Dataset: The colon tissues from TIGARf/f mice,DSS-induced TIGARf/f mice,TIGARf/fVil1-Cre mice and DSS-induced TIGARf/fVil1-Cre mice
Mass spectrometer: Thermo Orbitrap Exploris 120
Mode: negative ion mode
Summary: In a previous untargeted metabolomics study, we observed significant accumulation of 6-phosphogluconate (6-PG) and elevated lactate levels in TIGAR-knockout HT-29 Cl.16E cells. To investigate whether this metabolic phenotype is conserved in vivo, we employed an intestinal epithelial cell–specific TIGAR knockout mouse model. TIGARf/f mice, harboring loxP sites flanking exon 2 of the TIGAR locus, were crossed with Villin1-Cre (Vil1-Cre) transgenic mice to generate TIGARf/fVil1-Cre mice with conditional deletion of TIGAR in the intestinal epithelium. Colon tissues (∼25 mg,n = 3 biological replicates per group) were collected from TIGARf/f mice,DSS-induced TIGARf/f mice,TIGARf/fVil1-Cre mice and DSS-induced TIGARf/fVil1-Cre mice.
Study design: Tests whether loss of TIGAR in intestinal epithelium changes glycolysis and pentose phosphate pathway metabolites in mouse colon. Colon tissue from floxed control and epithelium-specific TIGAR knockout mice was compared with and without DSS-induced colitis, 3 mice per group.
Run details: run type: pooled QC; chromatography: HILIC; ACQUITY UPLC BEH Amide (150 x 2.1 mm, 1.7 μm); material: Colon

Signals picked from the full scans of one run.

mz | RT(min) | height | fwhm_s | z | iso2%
211.1703 | 1.11 | 8.9e4 | 2 | - | -
236.9776 | 1.11 | 3.8e4 | 7 | - | -
317.1612 | 1.12 | 2.7e5 | 3 | - | -
250.9759 | 1.13 | 1.3e5 | 5 | - | -
367.3211 | 1.13 | 1.2e5 | 3 | - | -
165.8373 | 1.13 | 1.1e5 | 5 | - | -
183.1027 | 1.14 | 2.1e5 | 3 | - | -
236.1052 | 1.14 | 2.1e5 | 5 | - | -
190.0508 | 1.14 | 1.4e5 | 3 | - | -
169.8777 | 1.14 | 1.4e5 | 10 | - | -
276.0294 | 1.16 | 2.7e5 | 5 | - | -
273.1344 | 1.16 | 2.6e5 | 4 | - | -
317.1396 | 1.16 | 2.5e5 | 4 | - | -
242.1762 | 1.16 | 2.4e5 | 4 | - | -
160.9357 | 1.16 | 2.3e5 | 5 | - | -
349.2048 | 1.16 | 2.0e5 | 4 | - | -
165.0194 | 1.16 | 1.9e5 | 5 | - | -
212.0751 | 1.16 | 1.9e5 | 4 | - | -
166.9938 | 1.16 | 1.9e5 | 9 | - | -
167.8776 | 1.16 | 1.9e5 | 19 | - | -
224.0570 | 1.16 | 1.9e5 | 4 | - | -
157.0396 | 1.16 | 1.8e5 | 5 | - | -
311.1502 | 1.16 | 1.8e5 | 4 | - | -
270.1347 | 1.16 | 1.8e5 | 4 | - | -
350.1396 | 1.16 | 1.6e5 | 5 | - | -
399.2173 | 1.16 | 1.6e5 | 5 | - | -
194.0822 | 1.16 | 1.5e5 | 5 | - | -
273.1501 | 1.16 | 1.5e5 | 4 | - | -
248.0813 | 1.16 | 1.4e5 | 6 | - | -
227.0745 | 1.16 | 1.1e5 | 7 | - | -
202.0727 | 1.16 | 1.6e5 | 4 | - | -
237.0798 | 1.18 | 1.9e5 | 2 | - | -
313.2747 | 1.18 | 1.5e5 | 2 | - | -
333.2047 | 1.18 | 1.4e5 | 2 | - | -
319.2278 | 1.19 | 2.0e5 | 3 | - | -
355.1941 | 1.19 | 8.6e4 | 4 | - | -
328.1554 | 1.19 | 5.5e4 | 5 | - | -
176.0718 | 1.19 | 5.1e4 | 20 | - | -
351.2899 | 1.19 | 3.7e4 | 3 | - | -
310.1407 | 1.19 | 3.5e4 | 10 | - | -
